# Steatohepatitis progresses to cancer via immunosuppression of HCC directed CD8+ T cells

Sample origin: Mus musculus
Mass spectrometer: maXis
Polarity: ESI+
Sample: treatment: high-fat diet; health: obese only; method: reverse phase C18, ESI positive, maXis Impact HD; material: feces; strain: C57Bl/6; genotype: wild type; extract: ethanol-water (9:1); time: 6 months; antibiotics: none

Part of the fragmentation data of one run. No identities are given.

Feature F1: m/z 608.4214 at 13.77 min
peak 608.419 100, peak 176.087 3, peak 229.148 3, peak 328.341 2, peak 254.163 2, peak 399.298 2, peak 267.289 2, peak 406.826 2, peak 268.290 2, peak 550.150 2, peak 101.070 2, peak 255.224 2, peak 282.290 2, peak 605.531 2, peak 278.224 2, peak 315.272 2, peak 440.370 2, peak 177.160 2, peak 333.267 2, peak 548.372 2, peak 259.208 2, peak 544.505 2, peak 319.225 2, peak 414.895 2, peak 567.268 2, peak 588.592 2, peak 593.538 2, peak 161.136 2

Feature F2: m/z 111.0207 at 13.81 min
peak 88.006 100, peak 97.011 73, peak 98.005 65, peak 97.135 61, peak 96.938 43, peak 109.019 35, peak 96.855 27

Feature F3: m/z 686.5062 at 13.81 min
peak 101.070 100, peak 683.518 41, peak 684.953 17, peak 586.445 16, peak 530.397 15, peak 211.003 14, peak 561.532 13, peak 446.360 13, peak 543.389 13, peak 561.476 13, peak 683.573 13, peak 164.922 12, peak 102.135 12, peak 684.646 12, peak 89.061 12, peak 684.445 12, peak 684.615 12, peak 309.280 11, peak 449.096 11, peak 649.463 11, peak 655.620 11, peak 325.160 11, peak 484.725 11, peak 648.450 11, peak 335.185 10, peak 418.236 10, peak 429.277 10, peak 560.488 10

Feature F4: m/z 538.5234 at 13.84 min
peak 264.269 100, peak 520.510 49, peak 265.269 24, peak 521.514 21, peak 282.279 20, peak 502.501 11, peak 252.270 8, peak 522.519 6, peak 256.265 5, peak 311.291 4, peak 520.426 3, peak 283.280 3, peak 284.337 2, peak 522.456 2, peak 481.318 2, peak 123.118 2, peak 397.797 2, peak 503.503 2, peak 204.916 2, peak 236.238 2, peak 253.286 2, peak 266.281 2, peak 168.034 2, peak 122.097 2, peak 337.203 2, peak 267.285 2, peak 500.779 2, peak 292.297 1

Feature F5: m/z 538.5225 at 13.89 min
peak 264.270 100, peak 520.511 80, peak 521.510 25, peak 282.284 22, peak 265.271 13, peak 252.271 9, peak 502.493 9, peak 520.432 5, peak 522.518 4, peak 521.442 4, peak 266.277 4, peak 351.089 4, peak 538.524 3, peak 503.517 3, peak 536.865 3, peak 81.073 3, peak 283.279 3, peak 536.616 3, peak 326.723 2, peak 515.820 2, peak 175.094 2, peak 264.171 2, peak 313.058 2, peak 519.772 2, peak 256.231 2, peak 83.085 2, peak 490.507 2, peak 343.227 2

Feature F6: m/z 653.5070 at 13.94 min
peak 653.515 100, peak 651.697 14, peak 346.249 11, peak 586.507 10, peak 651.515 6, peak 650.465 5, peak 247.167 5, peak 348.270 5, peak 651.939 5, peak 449.394 4, peak 180.116 4, peak 584.930 4, peak 649.781 4, peak 611.651 4, peak 110.106 4, peak 395.926 4, peak 275.157 3, peak 651.446 3, peak 649.113 3, peak 554.860 3, peak 651.990 3, peak 650.109 3, peak 650.642 3, peak 119.088 3, peak 129.090 3, peak 260.222 3, peak 446.908 3, peak 496.323 3

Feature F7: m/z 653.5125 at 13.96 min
peak 653.517 100, peak 651.700 27, peak 651.448 27, peak 651.955 10, peak 346.237 9, peak 632.650 8, peak 649.776 8, peak 247.170 7, peak 651.989 7, peak 651.503 6, peak 651.532 5, peak 409.282 5, peak 651.357 5, peak 586.499 5, peak 607.760 4, peak 231.141 4, peak 405.140 4, peak 587.896 4, peak 284.280 4, peak 650.091 4, peak 117.093 3, peak 628.430 3, peak 189.134 3, peak 303.193 3, peak 176.116 3, peak 435.955 3, peak 289.174 3, peak 348.256 3

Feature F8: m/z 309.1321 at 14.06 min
peak 309.128 100, peak 307.330 15, peak 80.950 10, peak 251.147 10, peak 82.947 10, peak 92.061 7, peak 125.984 7, peak 262.190 6, peak 216.899 5

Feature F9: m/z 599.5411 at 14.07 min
peak 599.539 100, peak 597.540 6, peak 445.313 6, peak 375.463 6, peak 517.361 6, peak 137.057 5, peak 595.450 5, peak 429.836 5, peak 430.991 5, peak 415.261 4, peak 123.116 4, peak 313.289 4, peak 171.081 4, peak 346.884 4, peak 190.121 3, peak 347.100 3, peak 488.215 3, peak 539.435 3, peak 596.856 3, peak 464.812 3, peak 553.155 3, peak 394.950 3, peak 489.120 3, peak 201.123 3, peak 368.946 3, peak 420.904 3, peak 462.377 3, peak 597.431 3

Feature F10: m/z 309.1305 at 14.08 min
peak 309.130 100, peak 80.951 15, peak 116.972 10, peak 98.983 9, peak 158.961 9, peak 82.947 8, peak 161.114 8, peak 252.977 8, peak 288.112 8, peak 240.904 7, peak 307.230 7, peak 175.031 7, peak 281.004 6, peak 223.096 5

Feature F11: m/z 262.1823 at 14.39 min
peak 262.181 100, peak 189.087 13, peak 128.953 11, peak 246.154 10, peak 219.125 9, peak 206.119 8, peak 194.009 8, peak 245.129 5

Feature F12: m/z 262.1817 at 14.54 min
peak 262.181 100, peak 217.162 7, peak 189.087 7, peak 190.155 6, peak 207.025 5, peak 206.117 5, peak 203.113 5, peak 220.117 4, peak 114.093 4, peak 147.079 3, peak 204.017 3, peak 213.973 3

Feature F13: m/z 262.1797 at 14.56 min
peak 262.178 100, peak 162.067 8, peak 230.896 7, peak 193.047 7, peak 161.092 7, peak 260.231 7, peak 90.973 6, peak 192.124 5, peak 246.156 5, peak 93.068 4

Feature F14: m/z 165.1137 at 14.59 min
peak 165.112 100, peak 148.087 12, peak 125.085 7, peak 124.083 7, peak 149.092 7, peak 150.085 6, peak 81.044 6, peak 107.060 6, peak 121.077 4

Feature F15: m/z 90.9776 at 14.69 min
peak 88.006 100, peak 78.999 14, peak 83.998 13, peak 89.009 6, peak 90.979 4

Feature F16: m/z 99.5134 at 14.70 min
peak 97.011 100, peak 88.006 63, peak 89.003 26, peak 79.001 22, peak 98.008 16, peak 92.949 15, peak 87.006 7, peak 90.003 6, peak 86.939 5, peak 97.078 5

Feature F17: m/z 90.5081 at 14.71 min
peak 88.005 100, peak 87.005 22, peak 79.000 12, peak 89.002 6, peak 77.998 3, peak 87.979 2, peak 84.001 2, peak 77.932 2

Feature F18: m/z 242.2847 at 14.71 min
peak 242.286 100, peak 201.975 11, peak 238.883 9, peak 118.969 8, peak 133.977 8, peak 90.976 7, peak 135.992 7, peak 180.956 7, peak 128.961 6, peak 210.074 6, peak 154.898 6, peak 230.871 6, peak 140.959 5, peak 200.993 5, peak 126.961 5, peak 177.974 5, peak 223.031 5, peak 199.986 4, peak 220.034 4, peak 237.219 4, peak 81.070 4, peak 179.954 4, peak 159.968 4, peak 196.972 4, peak 177.950 4, peak 85.100 4, peak 116.970 4, peak 216.126 4

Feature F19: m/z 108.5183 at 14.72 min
peak 87.005 100, peak 98.014 86, peak 96.012 64, peak 78.001 20, peak 106.015 11, peak 90.948 8, peak 84.999 7, peak 99.012 7, peak 89.910 6, peak 105.012 6, peak 82.998 5, peak 83.934 5, peak 95.013 5, peak 107.008 4, peak 99.949 4, peak 99.066 3, peak 88.000 3, peak 97.077 3

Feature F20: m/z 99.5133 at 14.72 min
peak 97.010 100, peak 88.005 86, peak 98.009 42, peak 89.003 20, peak 87.005 16, peak 78.999 13, peak 96.011 12, peak 78.001 11, peak 91.008 5, peak 90.946 4, peak 82.069 3, peak 92.947 3

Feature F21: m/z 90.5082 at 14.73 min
peak 87.006 100, peak 88.006 49, peak 89.002 10, peak 78.002 9, peak 79.001 7, peak 83.999 3, peak 82.997 2, peak 87.103 1

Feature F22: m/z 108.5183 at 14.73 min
peak 87.006 100, peak 96.011 53, peak 98.014 13, peak 78.000 10, peak 86.008 9, peak 99.948 5, peak 95.013 4, peak 90.948 4, peak 105.015 3, peak 88.952 2, peak 90.009 2, peak 77.001 2, peak 86.962 2, peak 82.998 2, peak 97.013 2, peak 98.951 2, peak 99.016 2, peak 95.032 1, peak 87.095 1

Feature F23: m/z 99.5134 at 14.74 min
peak 97.011 100, peak 96.011 58, peak 87.005 43, peak 88.006 41, peak 98.006 12, peak 89.001 10, peak 79.001 9, peak 91.009 8, peak 78.000 8, peak 90.004 7, peak 89.952 4, peak 92.011 4, peak 88.953 3

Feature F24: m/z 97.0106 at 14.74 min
peak 87.006 100, peak 88.006 23, peak 97.011 18, peak 77.999 13, peak 85.006 11, peak 83.000 11, peak 95.013 10, peak 77.002 8

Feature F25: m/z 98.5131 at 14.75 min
peak 87.005 100, peak 96.010 65, peak 97.011 48, peak 88.005 17, peak 90.950 11, peak 86.009 8, peak 95.012 7, peak 89.000 7, peak 77.998 6, peak 79.001 6, peak 77.004 3, peak 79.017 3, peak 79.996 3

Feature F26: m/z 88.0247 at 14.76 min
peak 86.007 100, peak 78.000 99, peak 82.997 20, peak 85.008 19, peak 77.000 16

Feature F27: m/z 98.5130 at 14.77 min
peak 87.005 100, peak 96.010 90, peak 97.011 47, peak 88.006 30, peak 78.000 15, peak 90.952 13, peak 87.099 7, peak 86.008 7, peak 90.005 5, peak 87.041 4, peak 95.010 4, peak 78.999 4, peak 95.987 4, peak 86.898 3

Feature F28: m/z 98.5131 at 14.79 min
peak 87.006 100, peak 96.010 80, peak 97.011 25, peak 78.001 10, peak 88.006 9, peak 90.009 7, peak 95.010 6, peak 90.946 4, peak 77.022 3, peak 95.033 3, peak 86.008 3, peak 88.952 3, peak 79.001 2, peak 90.041 2, peak 88.024 2, peak 89.965 2, peak 87.093 2

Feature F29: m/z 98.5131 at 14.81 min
peak 87.005 100, peak 96.010 72, peak 86.008 10, peak 97.010 9, peak 78.001 8, peak 88.005 5, peak 77.004 2, peak 83.995 2, peak 90.988 2, peak 94.129 2, peak 96.985 2

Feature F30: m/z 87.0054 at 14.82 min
peak 87.005 100, peak 75.013 53, peak 78.001 53, peak 84.020 48, peak 77.003 35
